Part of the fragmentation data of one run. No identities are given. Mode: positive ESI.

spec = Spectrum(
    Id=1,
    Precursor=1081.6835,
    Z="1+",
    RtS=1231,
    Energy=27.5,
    MZ=np.array([90.9770, 158.9646, 91.9490, 226.9518, 91.9552, 869.9770, 597.5444, 454.8846, 877.7180, 246.7313]),
    ab=np.array([100, 89, 38, 26, 19, 15, 12, 12, 12, 11])
)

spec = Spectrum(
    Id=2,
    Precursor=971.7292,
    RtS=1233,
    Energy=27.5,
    MZ=np.array([903.7460, 91.9511, 623.5012, 95.0860, 537.2491, 146.9278]),
    ab=np.array([100, 38, 9, 8, 8, 7])
)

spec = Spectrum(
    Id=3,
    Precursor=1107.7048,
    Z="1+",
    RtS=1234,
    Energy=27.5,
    MZ=np.array([90.9770, 91.9512, 158.9645, 226.9530, 677.2938, 994.4647, 908.2387, 180.0265, 368.3188, 565.2319]),
    ab=np.array([100, 92, 86, 41, 19, 18, 18, 17, 16, 16])
)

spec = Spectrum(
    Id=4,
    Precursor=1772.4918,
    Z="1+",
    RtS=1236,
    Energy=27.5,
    MZ=np.array([929.7606, 903.7469, 865.7313, 891.7480, 647.5037, 1508.9038, 1642.6906, 625.5202, 778.2943, 750.8521]),
    ab=np.array([100, 69, 40, 39, 18, 14, 13, 12, 11, 11])
)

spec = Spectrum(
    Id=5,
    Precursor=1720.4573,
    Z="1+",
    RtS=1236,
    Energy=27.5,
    MZ=np.array([903.7506, 877.7400, 839.7209, 929.7691, 865.7427, 1252.6846, 1205.9698, 419.8099, 419.4820, 330.7907]),
    ab=np.array([100, 60, 55, 49, 37, 30, 28, 24, 23, 22])
)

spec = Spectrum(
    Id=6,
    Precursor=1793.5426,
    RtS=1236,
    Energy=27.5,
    MZ=np.array([1619.0270, 603.5386, 625.5210, 1030.4679, 400.9082, 266.3180, 203.8637, 184.0327, 166.5488, 179.8853]),
    ab=np.array([100, 95, 74, 73, 54, 48, 48, 46, 40, 39])
)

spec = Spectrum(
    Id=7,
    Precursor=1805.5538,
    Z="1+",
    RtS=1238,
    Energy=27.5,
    MZ=np.array([577.5213, 603.5356, 339.2906, 625.5233, 203.1797, 575.5039, 601.5237, 578.5261, 604.5406, 313.2752]),
    ab=np.array([100, 83, 71, 58, 39, 36, 32, 30, 28, 26])
)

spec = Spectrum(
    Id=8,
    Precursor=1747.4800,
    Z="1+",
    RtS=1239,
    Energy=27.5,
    MZ=np.array([903.7472, 904.7636, 1633.9019, 929.7621, 414.5728, 356.6940, 629.5316, 530.3387, 473.5020, 245.7990]),
    ab=np.array([100, 88, 58, 55, 47, 47, 47, 43, 43, 42])
)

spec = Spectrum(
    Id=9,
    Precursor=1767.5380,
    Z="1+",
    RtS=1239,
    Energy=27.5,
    MZ=np.array([955.7747, 956.7772, 651.5302, 1657.9238, 577.5267, 834.7510, 1481.0094, 801.2871, 443.4529, 676.5516]),
    ab=np.array([100, 54, 11, 9, 8, 8, 8, 7, 6, 6])
)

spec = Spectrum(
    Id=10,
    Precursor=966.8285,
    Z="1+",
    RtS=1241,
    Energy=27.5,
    MZ=np.array([91.9513, 513.5046, 135.0038, 412.9656, 182.8791, 472.5161, 156.0869]),
    ab=np.array([100, 23, 22, 22, 19, 19, 18])
)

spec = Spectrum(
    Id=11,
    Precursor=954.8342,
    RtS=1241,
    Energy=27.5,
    MZ=np.array([95.0861, 81.0702, 91.9541, 82.0734, 69.0702, 121.1019, 91.9487, 67.0547, 759.7719, 74.0970]),
    ab=np.array([100, 77, 75, 67, 60, 59, 59, 51, 49, 48])
)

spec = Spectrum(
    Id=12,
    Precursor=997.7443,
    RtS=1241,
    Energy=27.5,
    MZ=np.array([929.7606, 91.9536, 91.9478, 625.5157, 245.1941, 718.9967, 418.9680, 766.4066, 493.8388, 647.5072]),
    ab=np.array([100, 32, 29, 27, 19, 19, 19, 18, 18, 17])
)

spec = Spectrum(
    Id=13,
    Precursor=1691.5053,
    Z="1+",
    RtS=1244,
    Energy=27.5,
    MZ=np.array([879.7441, 880.7471, 834.7579, 835.7595, 597.4847, 623.5035, 575.5054, 592.5306, 570.5518, 601.5195]),
    ab=np.array([100, 74, 32, 22, 11, 10, 9, 8, 7, 7])
)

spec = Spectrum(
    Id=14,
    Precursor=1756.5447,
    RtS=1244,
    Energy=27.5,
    MZ=np.array([577.5212, 601.5205, 575.5052, 603.5360, 578.5251, 265.2534, 339.2893, 576.5078, 313.2743, 121.1011]),
    ab=np.array([100, 61, 50, 36, 24, 22, 20, 18, 14, 14])
)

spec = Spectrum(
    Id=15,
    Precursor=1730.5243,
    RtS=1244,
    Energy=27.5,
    MZ=np.array([577.5206, 575.5059, 601.5193, 603.5377, 549.4918, 265.2539, 121.1009, 313.2749, 578.5273, 339.2906]),
    ab=np.array([100, 92, 66, 44, 27, 17, 16, 15, 15, 14])
)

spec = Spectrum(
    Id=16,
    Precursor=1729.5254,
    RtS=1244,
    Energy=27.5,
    MZ=np.array([577.5224, 575.5089, 603.5385, 549.4924, 339.2907, 601.5211, 313.2745, 203.1801, 625.5219, 599.5081]),
    ab=np.array([100, 54, 43, 36, 23, 22, 22, 22, 21, 20])
)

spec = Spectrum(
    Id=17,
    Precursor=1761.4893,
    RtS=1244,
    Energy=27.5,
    MZ=np.array([602.5247, 603.5303, 601.5212, 604.5376, 577.5165, 576.5084, 903.7444, 578.5220, 879.7438, 605.5420]),
    ab=np.array([100, 86, 62, 56, 38, 34, 33, 31, 31, 30])
)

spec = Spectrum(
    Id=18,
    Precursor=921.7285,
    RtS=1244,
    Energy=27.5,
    MZ=np.array([853.7286, 91.9508, 190.2087, 599.5043, 459.5449, 836.1659, 413.1900, 83.0858]),
    ab=np.array([100, 86, 13, 13, 11, 10, 9, 9])
)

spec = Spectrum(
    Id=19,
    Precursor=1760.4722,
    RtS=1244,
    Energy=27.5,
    MZ=np.array([602.5244, 601.5208, 603.5321, 604.5389, 577.5184, 575.5057, 576.5092, 578.5233, 265.2533, 605.5429]),
    ab=np.array([100, 84, 74, 43, 36, 31, 30, 26, 18, 15])
)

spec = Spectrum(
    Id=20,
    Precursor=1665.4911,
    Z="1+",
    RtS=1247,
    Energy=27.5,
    MZ=np.array([853.7281, 834.7543, 597.4883, 592.5365, 575.5063, 523.4807, 854.7463, 571.4781, 149.7394, 186.1863]),
    ab=np.array([100, 51, 13, 10, 10, 7, 6, 6, 3, 3])
)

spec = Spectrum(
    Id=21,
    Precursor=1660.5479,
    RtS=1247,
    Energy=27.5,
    MZ=np.array([570.5491, 575.5044, 880.7465, 854.7308, 523.4733, 549.4890, 881.7536, 879.7448, 551.5046, 828.7166]),
    ab=np.array([100, 87, 82, 58, 46, 42, 36, 35, 33, 32])
)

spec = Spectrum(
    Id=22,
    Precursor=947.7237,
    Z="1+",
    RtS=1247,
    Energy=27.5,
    MZ=np.array([879.7428, 91.9503, 597.4874, 623.5034, 599.4995, 577.5168, 575.5042, 601.5176, 95.0861, 109.1016]),
    ab=np.array([100, 20, 10, 8, 8, 7, 6, 5, 4, 4])
)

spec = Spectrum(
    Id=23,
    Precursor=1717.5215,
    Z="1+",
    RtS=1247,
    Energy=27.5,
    MZ=np.array([905.7598, 906.7609, 834.7560, 623.5005, 835.7697, 601.5227, 603.5380, 625.5207, 624.5055, 602.5226]),
    ab=np.array([100, 58, 27, 19, 17, 16, 10, 9, 8, 6])
)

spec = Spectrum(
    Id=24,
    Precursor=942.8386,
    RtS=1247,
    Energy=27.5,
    MZ=np.array([91.9517, 264.2697, 614.6241, 386.8614, 180.7952, 437.4743, 141.9357]),
    ab=np.array([100, 82, 11, 11, 10, 10, 10])
)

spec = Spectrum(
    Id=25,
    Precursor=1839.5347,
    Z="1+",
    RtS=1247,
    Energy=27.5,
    MZ=np.array([955.7847, 956.7825, 981.7982, 905.7659, 982.7932, 929.7670, 906.7611, 492.0757, 674.5221, 651.5511]),
    ab=np.array([100, 56, 50, 30, 29, 23, 20, 20, 20, 19])
)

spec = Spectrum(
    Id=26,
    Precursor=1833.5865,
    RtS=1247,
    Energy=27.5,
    MZ=np.array([603.5390, 601.5207, 651.5364, 577.5216, 880.7440, 879.7408, 881.7536, 906.7590, 629.5538, 907.7734]),
    ab=np.array([100, 89, 54, 52, 50, 47, 45, 42, 40, 40])
)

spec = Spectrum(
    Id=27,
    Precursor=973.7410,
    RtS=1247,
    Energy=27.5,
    MZ=np.array([905.7593, 623.5012, 601.5198, 91.9539, 91.9477, 603.5378, 625.5187, 296.9214, 763.4988, 880.3517]),
    ab=np.array([100, 17, 14, 13, 9, 9, 8, 6, 5, 5])
)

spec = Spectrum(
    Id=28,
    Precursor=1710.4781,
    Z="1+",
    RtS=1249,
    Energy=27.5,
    MZ=np.array([879.7438, 853.7283, 880.7478, 854.7325, 597.4875, 905.7606, 623.5028, 906.7631, 575.5056, 601.5206]),
    ab=np.array([100, 71, 69, 47, 22, 20, 15, 13, 12, 9])
)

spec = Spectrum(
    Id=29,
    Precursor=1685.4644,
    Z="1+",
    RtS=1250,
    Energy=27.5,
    MZ=np.array([879.7442, 880.7476, 853.7274, 854.7322, 827.7105, 828.7151, 905.7587, 906.7645, 597.4849, 623.5030]),
    ab=np.array([100, 75, 67, 46, 32, 24, 22, 21, 18, 17])
)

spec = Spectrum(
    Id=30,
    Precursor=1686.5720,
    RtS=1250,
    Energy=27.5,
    MZ=np.array([880.7480, 854.7280, 575.5053, 601.5211, 577.5211, 879.7437, 570.5496, 881.7506, 853.7286, 855.7255]),
    ab=np.array([100, 85, 83, 71, 69, 69, 67, 58, 56, 38])
)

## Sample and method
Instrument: Thermo Q Exactive Orbitrap
Sample: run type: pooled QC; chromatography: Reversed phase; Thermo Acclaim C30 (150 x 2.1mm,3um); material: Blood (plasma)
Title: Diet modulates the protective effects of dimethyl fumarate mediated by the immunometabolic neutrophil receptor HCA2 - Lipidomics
